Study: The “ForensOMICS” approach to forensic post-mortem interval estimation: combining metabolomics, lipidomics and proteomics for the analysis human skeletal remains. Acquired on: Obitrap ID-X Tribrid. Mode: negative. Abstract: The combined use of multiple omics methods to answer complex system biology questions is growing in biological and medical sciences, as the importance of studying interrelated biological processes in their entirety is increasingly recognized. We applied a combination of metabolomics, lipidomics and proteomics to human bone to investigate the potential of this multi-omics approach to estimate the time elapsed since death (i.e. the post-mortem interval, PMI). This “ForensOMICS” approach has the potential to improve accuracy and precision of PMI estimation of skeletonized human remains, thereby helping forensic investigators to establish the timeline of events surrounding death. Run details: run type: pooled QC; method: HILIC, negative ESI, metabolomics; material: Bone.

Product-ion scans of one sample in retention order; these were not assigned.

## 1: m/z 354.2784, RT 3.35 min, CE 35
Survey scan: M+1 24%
strong (>30%): 354.2786
medium (5-30%): 157.0524
weak (<5%): 62.8884 71.9171 104.8901 122.9443 185.1984 219.2390 224.7808 306.9068

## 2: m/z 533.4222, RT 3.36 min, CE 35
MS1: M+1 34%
strong (>30%): 533.4221
medium (5-30%): 96.9593
weak (<5%): 173.4048

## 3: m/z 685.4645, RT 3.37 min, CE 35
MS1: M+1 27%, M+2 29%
strong (>30%): 406.3415 424.3518 649.4881 685.4645
medium (5-30%): 130.0861 168.1135 174.9550 186.1235 209.1166 255.2315 411.2597 413.2196 454.3625 481.2068 507.3224 639.4083
weak (<5%): 566.4235 639.2147

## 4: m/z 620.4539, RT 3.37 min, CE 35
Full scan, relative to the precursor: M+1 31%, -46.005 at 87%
strong (>30%): 620.4520
medium (5-30%): 279.2322 340.2545 350.2345
weak (<5%): 91.9416 94.8634 137.8754 139.0057 173.9567 186.9506 208.8879 250.7354 280.2340 289.1041 308.2660 312.2239 339.2513

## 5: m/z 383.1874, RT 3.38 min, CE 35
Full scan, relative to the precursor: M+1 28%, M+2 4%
strong (>30%): 116.9277 383.1875
medium (5-30%): 99.9250 100.9329
weak (<5%): 84.9380 115.9199 117.9358 127.9563 253.2530 321.1876 339.1976 353.1775 365.1771 371.1870

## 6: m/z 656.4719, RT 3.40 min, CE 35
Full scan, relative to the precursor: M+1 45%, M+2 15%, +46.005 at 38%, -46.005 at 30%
strong (>30%): 78.0818 119.9424 289.1777 469.6817 588.4257

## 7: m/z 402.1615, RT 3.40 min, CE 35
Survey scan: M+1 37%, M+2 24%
strong (>30%): 402.1618
medium (5-30%): 92.9512 99.1085 99.9251 102.0010 118.8990 135.9018 149.9584 230.8076 366.1854

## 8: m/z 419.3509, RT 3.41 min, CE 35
strong (>30%): 419.3512
medium (5-30%): 136.0522 283.2626 351.2503
weak (<5%): 82.0539 197.2461 290.1870 307.9536

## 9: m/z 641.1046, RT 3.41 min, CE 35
strong (>30%): 223.0269 299.0249 309.2781 357.0129 373.0435 463.2723 505.3199 595.3690
medium (5-30%): 110.1450 121.8334 201.8288 282.9934 375.0235 408.7195

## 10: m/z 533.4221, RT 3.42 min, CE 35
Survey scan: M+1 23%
strong (>30%): 533.4220
weak (<5%): 96.9593 122.1456 176.0260 240.9043 384.4691

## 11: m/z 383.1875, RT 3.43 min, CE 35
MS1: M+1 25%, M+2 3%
strong (>30%): 116.9277 383.1876
medium (5-30%): 99.9251 100.9329
weak (<5%): 84.9380 115.9199 117.9356 127.9562 223.9352 253.2523 279.8708 321.1878 339.1976 353.1766 371.1879

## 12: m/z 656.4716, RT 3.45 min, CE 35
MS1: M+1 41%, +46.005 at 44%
strong (>30%): 178.7964 193.9743 237.2311 245.0673 267.7466 306.0571 308.8781 507.4073

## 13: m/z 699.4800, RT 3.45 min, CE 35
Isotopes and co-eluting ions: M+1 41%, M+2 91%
strong (>30%): 406.3448 424.3558 663.5090 699.4857
medium (5-30%): 130.0875 168.1140 312.2647 323.2706 454.3660
weak (<5%): 186.1248 222.8651 254.2504 323.1081 357.4320 425.2773 427.5108 637.4310 694.3950

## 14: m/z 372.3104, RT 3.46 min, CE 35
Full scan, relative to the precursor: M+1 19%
strong (>30%): 104.9110 125.8758 202.0959 368.7152

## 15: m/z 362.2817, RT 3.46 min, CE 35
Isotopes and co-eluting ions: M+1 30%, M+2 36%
strong (>30%): 61.9879 154.1456 188.9850 258.7630 282.9406

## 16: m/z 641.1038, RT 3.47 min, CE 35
strong (>30%): 309.2788 357.0118 373.0439 463.2713 505.3184 595.3679
medium (5-30%): 99.0804 100.9328 198.1881 265.8933 282.9941 284.1871 299.0254 338.0304 481.4807 541.6939

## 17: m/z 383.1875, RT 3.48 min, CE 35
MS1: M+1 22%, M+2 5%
strong (>30%): 116.9277 383.1876
medium (5-30%): 99.9250 100.9328 115.9200
weak (<5%): 84.9380 195.0569 339.1976 371.1867

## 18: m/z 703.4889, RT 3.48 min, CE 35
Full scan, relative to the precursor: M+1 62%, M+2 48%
strong (>30%): 214.2520 225.2820 255.2327 393.8123

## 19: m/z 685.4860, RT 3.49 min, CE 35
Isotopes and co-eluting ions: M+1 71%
strong (>30%): 122.1541 209.1166 255.2310 280.8529 355.6997 413.2195 506.3194 639.4127 649.4874 652.4337
medium (5-30%): 83.0030 170.1244 301.8569 341.1304

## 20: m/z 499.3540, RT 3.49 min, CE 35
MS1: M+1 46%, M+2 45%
strong (>30%): 73.0481 77.0366 223.1670 472.7794 479.4203

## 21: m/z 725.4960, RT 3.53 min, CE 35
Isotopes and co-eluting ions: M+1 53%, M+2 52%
strong (>30%): 432.3605 450.3719 689.5248 725.5017
medium (5-30%): 130.0874 168.1144 186.1245 312.2666 349.2864 425.2783 480.3821
weak (<5%): 89.0171 132.8584 340.9892

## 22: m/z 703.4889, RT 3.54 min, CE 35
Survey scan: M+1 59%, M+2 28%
strong (>30%): 93.9088 137.1722 148.8372 177.0493 201.7834 431.5236 505.4430

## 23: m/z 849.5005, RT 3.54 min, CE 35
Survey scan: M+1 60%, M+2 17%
strong (>30%): 100.9329 115.9200 158.9745
medium (5-30%): 91.8647 102.8913 125.1284 199.8168 212.1774 228.8141 251.8968 327.8464 426.8054 512.3212 520.8184 575.8704 654.9619 726.8508

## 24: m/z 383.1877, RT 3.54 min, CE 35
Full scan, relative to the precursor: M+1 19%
strong (>30%): 116.9278 383.1869
medium (5-30%): 92.0106 126.1160 141.0351 251.1084

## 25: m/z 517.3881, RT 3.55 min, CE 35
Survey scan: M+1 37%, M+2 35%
strong (>30%): 112.9848 413.3407 517.3878
medium (5-30%): 78.0112 105.9900 153.9318 168.8551 221.8414 246.0131 251.2214 283.9176

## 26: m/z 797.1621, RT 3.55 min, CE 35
strong (>30%): 112.9849 281.2469 346.1487 422.8828 458.7822 615.4572 643.3632 741.5345
medium (5-30%): 129.9339 211.1900

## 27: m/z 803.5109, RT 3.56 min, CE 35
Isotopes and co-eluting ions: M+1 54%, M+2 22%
strong (>30%): 112.9849 229.7570 264.9485 278.8733 291.7486 316.1198 585.4025
medium (5-30%): 97.0814

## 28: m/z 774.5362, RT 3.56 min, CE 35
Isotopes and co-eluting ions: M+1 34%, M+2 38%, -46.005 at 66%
strong (>30%): 450.3674 689.5196
medium (5-30%): 94.0290 149.1456 246.8583 256.1285 327.1796 387.1158 388.2764 432.3572 442.5219 507.2047 532.1346 547.3621 559.0437 596.3801

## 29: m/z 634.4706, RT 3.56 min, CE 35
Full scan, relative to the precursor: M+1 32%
strong (>30%): 634.4700
medium (5-30%): 350.2353
weak (<5%): 80.9113 99.1148 106.9605 112.0615 242.8974 408.2412 459.5516 493.8979 627.8537

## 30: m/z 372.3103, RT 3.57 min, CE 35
strong (>30%): 108.0448
medium (5-30%): 178.2030 199.0648 224.2253

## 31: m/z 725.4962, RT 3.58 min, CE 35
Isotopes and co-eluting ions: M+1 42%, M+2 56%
strong (>30%): 432.3602 450.3716 689.5251 725.5015
medium (5-30%): 130.0873 168.1142 186.1246 199.1808 280.2644 349.2854 425.2773 480.3824
weak (<5%): 184.9365 203.1166 281.2487 312.2652 385.1974 686.5485

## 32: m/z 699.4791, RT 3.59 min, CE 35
strong (>30%): 223.0281 300.6809 387.8686 419.4115 438.1265 472.5286 552.9723 589.2220 603.2936 663.5075 699.4818

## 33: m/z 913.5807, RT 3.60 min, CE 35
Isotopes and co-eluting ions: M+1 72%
strong (>30%): 913.5785
medium (5-30%): 140.9651 186.9618 234.9130 257.1526 513.1349 666.3878 813.5671

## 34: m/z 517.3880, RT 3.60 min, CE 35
strong (>30%): 112.9850 130.0182 152.8590 517.3870

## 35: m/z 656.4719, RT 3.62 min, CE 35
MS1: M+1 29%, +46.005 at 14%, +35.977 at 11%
strong (>30%): 165.0401 427.1933 573.4988 632.3542

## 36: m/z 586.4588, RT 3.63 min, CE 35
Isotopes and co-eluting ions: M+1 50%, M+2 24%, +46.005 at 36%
strong (>30%): 85.0552 286.1788 304.1901 404.4945 500.9958 540.3501 561.2959

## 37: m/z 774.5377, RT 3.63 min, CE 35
strong (>30%): 86.9233 94.0340 100.9328 104.0237 115.9204 119.8464 145.1808 169.8487 272.9703 313.7674 322.9235 387.3555 387.3831 447.4057 689.5193

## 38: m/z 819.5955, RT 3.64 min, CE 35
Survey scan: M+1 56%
strong (>30%): 819.5943
medium (5-30%): 104.8595 116.8785 121.0442 125.0963 229.1953 263.1576 281.2470 293.2113 311.2205 335.0497 403.2149 525.3729 580.9628 693.0015 704.4503 759.5362
weak (<5%): 98.0338

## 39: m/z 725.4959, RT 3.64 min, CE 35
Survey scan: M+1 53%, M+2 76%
strong (>30%): 432.3605 689.5250 725.5013
medium (5-30%): 235.1197 316.8882 450.3706 638.1635

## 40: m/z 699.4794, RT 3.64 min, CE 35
strong (>30%): 223.0276 420.3603 438.3708 663.5090 699.4836
medium (5-30%): 113.8969 122.1560 148.1716 158.9964 186.1248 197.1077 228.1945 398.8615 411.2608 451.3568 465.1204 530.8323

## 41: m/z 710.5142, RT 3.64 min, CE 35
strong (>30%): 158.9756 664.5131
medium (5-30%): 112.9851 166.1026 212.1706 391.3181 405.0210 421.3624 429.4767 569.5129 608.6526

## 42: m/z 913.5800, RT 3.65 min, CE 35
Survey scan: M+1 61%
strong (>30%): 913.5790
medium (5-30%): 257.1528 277.1794 605.3826
weak (<5%): 96.9595 109.0270 121.1611 161.0203 205.9456 227.1277 243.2553 430.4926 503.5830 510.6569 668.2365

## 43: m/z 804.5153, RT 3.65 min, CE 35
strong (>30%): 93.9029 112.9849 122.1411 150.1798 173.9711 212.2701 246.1304 374.9828 606.0484 704.1038 801.5419

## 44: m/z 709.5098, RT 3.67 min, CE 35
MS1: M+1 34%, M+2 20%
strong (>30%): 663.5087
medium (5-30%): 112.9857 130.0871 168.1141 186.1240 239.7709 411.2609 420.3602 438.3710 468.3812 510.5768 709.5191
weak (<5%): 151.0085 172.9128 186.9467 567.3654

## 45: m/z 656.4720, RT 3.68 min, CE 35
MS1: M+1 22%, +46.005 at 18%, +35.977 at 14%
strong (>30%): 156.0597 158.0506 173.0987 174.9678 250.0436 392.3521

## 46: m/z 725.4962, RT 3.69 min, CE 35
strong (>30%): 689.5249 725.5012
medium (5-30%): 89.8844 100.1353 118.9278 173.1696 432.3611 446.3762 450.3710

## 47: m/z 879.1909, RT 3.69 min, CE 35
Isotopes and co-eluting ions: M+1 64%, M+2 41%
strong (>30%): 149.0085 165.0397 223.0269 239.0580
medium (5-30%): 91.0213 121.9553 132.0889 132.1666 145.1123 150.8405 238.3015 328.2202 486.1379 557.1265 739.1580

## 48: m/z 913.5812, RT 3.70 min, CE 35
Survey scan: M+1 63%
strong (>30%): 913.5789
medium (5-30%): 142.0417 162.1173 171.9220 221.0061 257.1531 293.1683 437.7032 528.3699 605.3825 606.3060 630.9725
weak (<5%): 142.0360 154.9416 185.2143

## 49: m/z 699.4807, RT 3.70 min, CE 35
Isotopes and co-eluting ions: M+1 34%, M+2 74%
strong (>30%): 420.3612 438.3712 663.5088 699.4855
medium (5-30%): 115.9606 130.0874 137.9806 164.9043 220.1660 470.2337

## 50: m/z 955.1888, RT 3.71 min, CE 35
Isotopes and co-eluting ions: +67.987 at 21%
strong (>30%): 223.0270 225.0061 299.0238 357.0117 373.0433
medium (5-30%): 117.0733 122.1467 165.0398 199.8845 257.7415 330.8976 344.7197 406.3859 413.4177 452.0549 566.4406 738.5715

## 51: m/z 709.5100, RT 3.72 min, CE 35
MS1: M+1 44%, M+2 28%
strong (>30%): 664.5128
medium (5-30%): 96.8856 147.1162 205.2097 280.0372 292.7780 574.4520

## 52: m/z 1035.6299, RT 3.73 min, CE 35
strong (>30%): 307.2535 322.1170 501.7935 508.0984 905.3187 945.6024 989.6276
medium (5-30%): 106.9179 110.1156 139.0493 151.0607 157.0396 168.1839 172.8538 309.2195

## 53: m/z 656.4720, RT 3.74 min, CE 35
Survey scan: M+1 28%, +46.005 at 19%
strong (>30%): 116.0397 282.3256 389.1589 442.4976 470.8475 496.4138

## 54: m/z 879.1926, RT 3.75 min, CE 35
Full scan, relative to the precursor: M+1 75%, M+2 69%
strong (>30%): 165.0397 223.0270
medium (5-30%): 91.0214 93.9352 124.9832 149.0090 239.0584 308.9602 409.7598 413.0299 672.5339

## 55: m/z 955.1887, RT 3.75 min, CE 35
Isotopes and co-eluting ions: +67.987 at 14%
strong (>30%): 165.0398 223.0270 225.0066 299.0250 357.0123 373.0441
medium (5-30%): 154.8297 165.1546 239.0584 407.2968 465.0446 501.5836 554.4723 630.6626 648.6203 787.4123

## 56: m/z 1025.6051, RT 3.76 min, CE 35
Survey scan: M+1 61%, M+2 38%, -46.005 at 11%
strong (>30%): 945.6014 989.6280
medium (5-30%): 418.2066 536.2491 563.0235 677.3328 733.7788 866.6595 927.5958 1024.0383
weak (<5%): 217.9168 275.0037 288.7057 414.0640 437.3057 635.1736 635.2360 902.6042

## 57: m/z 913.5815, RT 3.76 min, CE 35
strong (>30%): 913.5816
medium (5-30%): 98.8873 127.9830 208.9702 221.0060 234.0036 247.0549 257.1530 277.9810 654.8268

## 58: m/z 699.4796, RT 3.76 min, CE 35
strong (>30%): 98.0352 214.8428 238.1332 269.8415 320.9558 379.2493 602.3850 605.5441 645.3151 663.5075

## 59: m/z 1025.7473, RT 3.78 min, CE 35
strong (>30%): 945.6031 989.6279
medium (5-30%): 172.1080 418.2071 536.2479 677.3270 721.3514
weak (<5%): 157.0971 214.1179 263.1384 281.2469 390.3356 467.2285 613.6603 635.3153 715.8123 927.5943 971.6151

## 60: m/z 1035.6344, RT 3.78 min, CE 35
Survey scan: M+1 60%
strong (>30%): 945.6025 989.6278
medium (5-30%): 170.0935 228.8008 228.8881 285.0459 536.2490 677.3268 716.6954 741.5076 927.5915
weak (<5%): 107.1227 130.0299

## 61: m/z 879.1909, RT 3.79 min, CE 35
strong (>30%): 102.0376 103.8730 114.1232 114.9513 118.8921 152.9043 155.1840 161.9675 191.1317 222.9576 223.0269 284.7610 441.0651 453.0306 521.0986 751.9429

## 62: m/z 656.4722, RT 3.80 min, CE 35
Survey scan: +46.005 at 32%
strong (>30%): 138.0040 139.1709 188.0938 393.2121 550.8499

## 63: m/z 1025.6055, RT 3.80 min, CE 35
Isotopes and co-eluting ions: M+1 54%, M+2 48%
strong (>30%): 945.6029 989.6287
medium (5-30%): 418.2065 536.2490 677.3298 1025.6096
weak (<5%): 189.8346 215.0815 230.9617 281.2460 305.3093 324.3663 327.8503 378.1096 499.2285 511.4987 721.3552 927.5953

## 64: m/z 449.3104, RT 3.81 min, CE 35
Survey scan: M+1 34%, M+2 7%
strong (>30%): 89.9042 121.0652 139.0758 341.3042 404.4317 407.3509 407.9181
medium (5-30%): 68.9714 129.8465 156.2023

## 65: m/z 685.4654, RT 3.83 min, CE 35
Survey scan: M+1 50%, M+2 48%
strong (>30%): 434.3728 452.3830 649.4881 685.4642
medium (5-30%): 112.9848 122.1578 186.1232 478.7627 482.3948 507.3196 512.0891 593.1979

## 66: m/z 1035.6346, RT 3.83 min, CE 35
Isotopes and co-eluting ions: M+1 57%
strong (>30%): 945.6032 989.6282
medium (5-30%): 107.8942 191.8764 211.8490 331.7155 380.3334 418.2073 473.4957 490.7290 501.6724 527.8894 536.2481 554.3243 717.7054 733.4595 927.5912 942.3851

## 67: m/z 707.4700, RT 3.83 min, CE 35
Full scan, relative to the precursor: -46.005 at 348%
strong (>30%): 83.8743 112.9856 142.9573 591.9487 606.1116 622.8994

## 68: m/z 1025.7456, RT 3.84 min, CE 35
strong (>30%): 945.6019 989.6278
medium (5-30%): 281.2469 329.2311 418.2071 536.2480 677.3262
weak (<5%): 109.9617 214.1184 289.3101 334.8265 457.1587 550.0296 575.7379 619.4792 721.3472 935.1284 997.5989

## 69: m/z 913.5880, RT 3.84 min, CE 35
strong (>30%): 106.9555 112.9843 114.1371 143.0492 152.9318 165.8924 183.8018 204.1336 327.7577 423.9365 669.7906 673.1790

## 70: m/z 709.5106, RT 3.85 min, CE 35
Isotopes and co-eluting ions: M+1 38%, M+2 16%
strong (>30%): 434.3760 663.5093
medium (5-30%): 112.9855 116.0714 397.2441 452.3874 482.3974
weak (<5%): 158.9765 168.1143 240.3049 316.0665 328.6557 332.1177 351.3011 355.9936 564.8410 695.0981

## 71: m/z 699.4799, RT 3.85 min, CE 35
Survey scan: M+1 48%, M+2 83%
strong (>30%): 434.3766 452.3865 663.5090 699.4864
medium (5-30%): 102.1345 175.0031 233.7452 321.3150 397.2453 482.3960

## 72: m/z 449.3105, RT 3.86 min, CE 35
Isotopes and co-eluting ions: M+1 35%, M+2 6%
strong (>30%): 83.0498 139.0757 341.3034 383.3513 407.3515
medium (5-30%): 102.0511 113.9650 127.0396 138.0075 174.9551 242.8615 370.0477 415.3602

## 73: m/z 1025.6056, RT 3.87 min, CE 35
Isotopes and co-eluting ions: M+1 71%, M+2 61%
strong (>30%): 945.6030 989.6290
medium (5-30%): 101.0695 107.1115 127.1006 189.1337 281.2472 283.0020 329.2313 363.7216 409.0532 506.1316 632.8412 677.3286 681.5917 909.2661 927.5904

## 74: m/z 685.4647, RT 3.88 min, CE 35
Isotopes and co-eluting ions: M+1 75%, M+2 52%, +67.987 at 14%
strong (>30%): 434.3727 452.3831 639.4128 649.4886 685.4636
medium (5-30%): 81.8894 104.8653 112.9850 167.0528 238.8891 383.2286 409.8687 482.3939 506.7365
